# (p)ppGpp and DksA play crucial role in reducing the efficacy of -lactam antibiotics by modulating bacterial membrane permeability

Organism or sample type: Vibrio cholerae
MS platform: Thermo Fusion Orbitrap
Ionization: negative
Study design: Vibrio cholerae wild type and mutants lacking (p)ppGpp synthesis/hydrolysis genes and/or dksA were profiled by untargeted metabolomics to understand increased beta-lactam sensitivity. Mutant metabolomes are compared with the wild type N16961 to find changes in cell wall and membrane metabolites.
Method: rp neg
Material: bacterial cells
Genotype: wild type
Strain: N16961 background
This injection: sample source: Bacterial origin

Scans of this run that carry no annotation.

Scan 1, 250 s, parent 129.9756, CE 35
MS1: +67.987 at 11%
ABUNDANT [> 30 %]: 61.9881

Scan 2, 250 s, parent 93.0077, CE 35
ABUNDANT [> 30 %]: 50.3958, 61.6893, 77.3481, 90.3511

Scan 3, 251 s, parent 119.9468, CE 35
ABUNDANT [> 30 %]: 61.9881
LESS ABUNDANT [10–30 %]: 75.0634, 98.8525
LOW ABUNDANCE [≤ 10 %]: 83.9508

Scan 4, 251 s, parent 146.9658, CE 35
ABUNDANT [> 30 %]: 61.9881

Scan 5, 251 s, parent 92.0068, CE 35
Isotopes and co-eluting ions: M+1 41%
ABUNDANT [> 30 %]: 55.8446, 65.6255, 69.6975, 83.5593

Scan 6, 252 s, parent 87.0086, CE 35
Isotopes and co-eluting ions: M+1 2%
ABUNDANT [> 30 %]: 62.7565, 63.0912, 71.3713, 71.7886, 73.1570, 83.2766

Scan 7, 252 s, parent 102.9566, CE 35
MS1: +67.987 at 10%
ABUNDANT [> 30 %]: 60.4788, 61.2643, 61.4281, 67.7037, 81.3380, 97.0705

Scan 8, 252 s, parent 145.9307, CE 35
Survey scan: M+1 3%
ABUNDANT [> 30 %]: 50.9692, 59.0135, 61.9879, 77.0406, 143.0333

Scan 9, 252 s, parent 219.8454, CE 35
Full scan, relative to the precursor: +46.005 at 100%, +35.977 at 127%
ABUNDANT [> 30 %]: 67.0294, 87.0414, 129.8671, 130.0676, 219.8455

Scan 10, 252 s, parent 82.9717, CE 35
ABUNDANT [> 30 %]: 50.4672, 51.5705, 56.0216, 57.2761, 62.9058, 63.5328, 64.6962, 64.8013, 68.2785, 69.3335

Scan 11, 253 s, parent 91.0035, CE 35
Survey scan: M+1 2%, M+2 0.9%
ABUNDANT [> 30 %]: 51.6425, 55.9138, 65.6811, 66.5456, 67.6451, 73.1420, 75.1500, 79.0598, 89.2314

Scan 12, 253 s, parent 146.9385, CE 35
ABUNDANT [> 30 %]: 61.9881

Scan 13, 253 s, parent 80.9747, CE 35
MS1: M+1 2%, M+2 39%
ABUNDANT [> 30 %]: 51.2845, 51.7666, 58.6305, 73.7446

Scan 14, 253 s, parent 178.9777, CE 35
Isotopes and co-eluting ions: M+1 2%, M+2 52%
ABUNDANT [> 30 %]: 90.9978, 134.9877
LESS ABUNDANT [10–30 %]: 56.0693, 58.8873, 59.0282, 78.0976, 85.0966, 143.8663

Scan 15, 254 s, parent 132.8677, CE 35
ABUNDANT [> 30 %]: 100.7197, 132.8675
LESS ABUNDANT [10–30 %]: 66.8913, 69.2952, 77.5417, 87.0085, 107.3029, 110.7274

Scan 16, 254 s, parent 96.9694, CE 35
ABUNDANT [> 30 %]: 78.9587, 79.9572
LOW ABUNDANCE [≤ 10 %]: 67.0855

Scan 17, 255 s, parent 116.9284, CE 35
ABUNDANT [> 30 %]: 99.9255, 116.9283
LESS ABUNDANT [10–30 %]: 73.0293
LOW ABUNDANCE [≤ 10 %]: 59.0136

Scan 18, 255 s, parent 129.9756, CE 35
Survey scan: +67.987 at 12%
ABUNDANT [> 30 %]: 61.9881

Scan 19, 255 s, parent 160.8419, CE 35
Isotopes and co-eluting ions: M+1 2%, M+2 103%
ABUNDANT [> 30 %]: 160.8418
LESS ABUNDANT [10–30 %]: 61.5574, 66.8047, 126.3246

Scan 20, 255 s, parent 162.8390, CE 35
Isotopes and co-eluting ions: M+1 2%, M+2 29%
ABUNDANT [> 30 %]: 162.8389
LESS ABUNDANT [10–30 %]: 54.0680, 61.9878, 62.9621, 123.0163, 142.1491

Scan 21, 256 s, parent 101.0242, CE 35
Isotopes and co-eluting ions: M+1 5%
ABUNDANT [> 30 %]: 50.8867, 77.1171, 81.3574, 84.0686, 93.0262, 95.8627

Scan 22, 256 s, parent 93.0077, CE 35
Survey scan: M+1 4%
ABUNDANT [> 30 %]: 50.0461, 54.5090, 56.6653, 73.3798, 82.4263, 88.7948

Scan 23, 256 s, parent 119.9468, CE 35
ABUNDANT [> 30 %]: 61.9881
LESS ABUNDANT [10–30 %]: 57.5869, 61.5665, 63.4626, 98.3434, 116.4481
LOW ABUNDANCE [≤ 10 %]: 63.5534, 77.3393, 112.7656

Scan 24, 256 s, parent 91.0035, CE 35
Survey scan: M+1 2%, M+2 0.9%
ABUNDANT [> 30 %]: 55.8426, 59.1367, 75.6835

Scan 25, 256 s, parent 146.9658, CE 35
ABUNDANT [> 30 %]: 61.9881

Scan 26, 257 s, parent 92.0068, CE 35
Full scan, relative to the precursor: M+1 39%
ABUNDANT [> 30 %]: 52.9498, 54.8061, 59.3827, 63.7578, 80.0257, 81.5165, 85.7054

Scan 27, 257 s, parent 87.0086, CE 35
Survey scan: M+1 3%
ABUNDANT [> 30 %]: 51.6109, 52.7435, 54.8401, 56.6896, 60.9525, 69.6944, 81.0929

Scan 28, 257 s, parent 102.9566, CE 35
ABUNDANT [> 30 %]: 58.3077, 82.6823, 84.6446, 89.9202

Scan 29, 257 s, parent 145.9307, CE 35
ABUNDANT [> 30 %]: 56.0929, 57.2369, 61.9879, 65.1731, 66.3176, 67.3217, 77.4722, 79.7743, 84.2568, 87.9671, 94.3915, 105.6490, 112.2374, 135.2419, 144.1269

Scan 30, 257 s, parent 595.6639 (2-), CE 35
ABUNDANT [> 30 %]: 78.9588, 595.6634
LESS ABUNDANT [10–30 %]: 158.9252, 272.9570, 384.9836, 402.9946, 442.1937, 603.2632
LOW ABUNDANCE [≤ 10 %]: 88.0399, 96.9694, 111.0197, 127.0508, 128.0348, 173.5432, 176.9355, 181.0980, 207.0772, 305.0186, 323.0287, 343.9948, 401.2358, 585.2497, 586.6588, 587.1612, 604.2667, 788.3328, 789.3349, 1115.2095

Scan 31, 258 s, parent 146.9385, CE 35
ABUNDANT [> 30 %]: 61.9881

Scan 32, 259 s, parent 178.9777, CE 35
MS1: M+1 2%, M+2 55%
ABUNDANT [> 30 %]: 90.9978, 134.9875
LESS ABUNDANT [10–30 %]: 51.9323, 90.9244, 94.9926

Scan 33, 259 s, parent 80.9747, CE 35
ABUNDANT [> 30 %]: 63.7007, 68.0660, 75.3501

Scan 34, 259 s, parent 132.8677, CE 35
ABUNDANT [> 30 %]: 98.5468, 99.5160, 110.4875, 112.6944, 132.8674
LESS ABUNDANT [10–30 %]: 58.4558, 58.5291, 59.6982

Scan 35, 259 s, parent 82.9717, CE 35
ABUNDANT [> 30 %]: 54.5622, 54.8164, 60.0350, 64.4059

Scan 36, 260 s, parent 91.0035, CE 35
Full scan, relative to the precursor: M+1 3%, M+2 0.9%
ABUNDANT [> 30 %]: 56.2245, 60.5418, 60.8781, 63.7458, 81.9671

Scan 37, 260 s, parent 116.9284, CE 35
ABUNDANT [> 30 %]: 99.9255, 116.9283
LESS ABUNDANT [10–30 %]: 73.0290
LOW ABUNDANCE [≤ 10 %]: 59.0135, 96.0509

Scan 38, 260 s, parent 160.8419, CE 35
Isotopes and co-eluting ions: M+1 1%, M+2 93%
ABUNDANT [> 30 %]: 160.8420
LESS ABUNDANT [10–30 %]: 98.1349, 107.0860, 132.9809, 137.0785

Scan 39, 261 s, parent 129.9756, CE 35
ABUNDANT [> 30 %]: 61.9881

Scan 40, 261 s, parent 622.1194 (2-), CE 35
ABUNDANT [> 30 %]: 78.9586, 111.0194, 402.9946, 456.9149, 564.5859, 571.0909, 600.1249, 600.6243, 622.1198
LESS ABUNDANT [10–30 %]: 54.3261, 67.8424, 77.7057, 88.0401, 96.9305, 158.9242, 196.4024, 280.2003, 341.6889, 379.7404, 413.9084, 490.9787, 520.8815, 554.2619, 565.0927, 607.7336, 670.4521, 896.6456, 944.5529

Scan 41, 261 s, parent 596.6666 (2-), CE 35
ABUNDANT [> 30 %]: 78.9588, 158.9251, 272.9571, 402.9948, 596.6661
LESS ABUNDANT [10–30 %]: 96.9694, 111.0197, 305.0185, 323.0284, 384.9843, 403.9979, 442.1940, 443.2005, 587.1601, 603.2626, 604.2677, 789.3344
LOW ABUNDANCE [≤ 10 %]: 88.0401, 127.0509, 128.0350, 176.9357, 273.9606, 324.0321, 385.9878, 405.0002, 587.6586, 788.3330, 790.3324

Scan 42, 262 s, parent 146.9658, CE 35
ABUNDANT [> 30 %]: 61.9881

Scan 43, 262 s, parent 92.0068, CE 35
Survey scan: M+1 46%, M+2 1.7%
ABUNDANT [> 30 %]: 60.3230, 75.2186, 80.3472, 82.9695, 87.9711, 90.1472

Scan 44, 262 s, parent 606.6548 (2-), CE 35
ABUNDANT [> 30 %]: 78.9588, 402.9947, 606.6546
LESS ABUNDANT [10–30 %]: 158.9251, 272.9569, 323.0289, 384.9844, 424.9770, 625.2451, 810.3123
LOW ABUNDANCE [≤ 10 %]: 62.1038, 77.9249, 96.9692, 100.9994, 101.0707, 111.0197, 125.3590, 192.8325, 199.7819, 218.5768, 305.0171, 312.9501, 441.4764, 482.1881, 483.1883, 659.2934, 1096.5902, 1122.9933

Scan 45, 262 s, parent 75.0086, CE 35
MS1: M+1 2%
ABUNDANT [> 30 %]: 75.0085

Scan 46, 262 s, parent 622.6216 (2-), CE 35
ABUNDANT [> 30 %]: 78.9585, 111.0195, 158.9245, 402.9953, 456.9142, 564.5845, 571.0912, 600.1249, 600.6250, 622.6210
LESS ABUNDANT [10–30 %]: 51.8735, 62.2910, 62.3947, 76.0468, 79.7080, 86.4371, 95.0989, 96.9690, 104.4464, 143.7350, 146.6978, 228.0896, 242.0404, 283.3810, 304.1864, 565.0878, 578.1278, 1104.5686

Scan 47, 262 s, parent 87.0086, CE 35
ABUNDANT [> 30 %]: 61.9638, 70.9377, 75.5847, 76.5082, 81.6812, 87.0083

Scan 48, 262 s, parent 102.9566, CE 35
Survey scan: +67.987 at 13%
ABUNDANT [> 30 %]: 50.7848, 55.5745, 77.4580, 79.7315, 82.0923, 88.0467, 93.5931, 94.8141

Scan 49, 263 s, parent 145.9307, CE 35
ABUNDANT [> 30 %]: 61.9879, 72.6713, 90.5965, 108.6099, 111.2432
LESS ABUNDANT [10–30 %]: 50.0041, 53.6735, 69.7503, 71.3437, 106.4673, 135.9651

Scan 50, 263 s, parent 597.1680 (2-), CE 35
ABUNDANT [> 30 %]: 78.9588, 158.9251, 402.9948, 597.1680
LESS ABUNDANT [10–30 %]: 96.9691, 111.0197, 272.9568, 323.0299, 384.9846, 403.9980, 404.9998, 443.1961, 587.6602, 604.2650, 605.2689, 789.3347, 790.3376
LOW ABUNDANCE [≤ 10 %]: 64.4750, 108.2153, 153.4601, 215.9399, 308.5129, 617.2092, 644.5326, 673.8325, 872.6312, 976.4041, 1069.9252

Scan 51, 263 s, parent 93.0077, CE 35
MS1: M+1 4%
ABUNDANT [> 30 %]: 50.9869, 51.1869, 52.1089, 52.5291, 60.1326, 61.1509, 61.4704, 61.6961, 74.6736, 77.5231, 82.1449, 84.0740
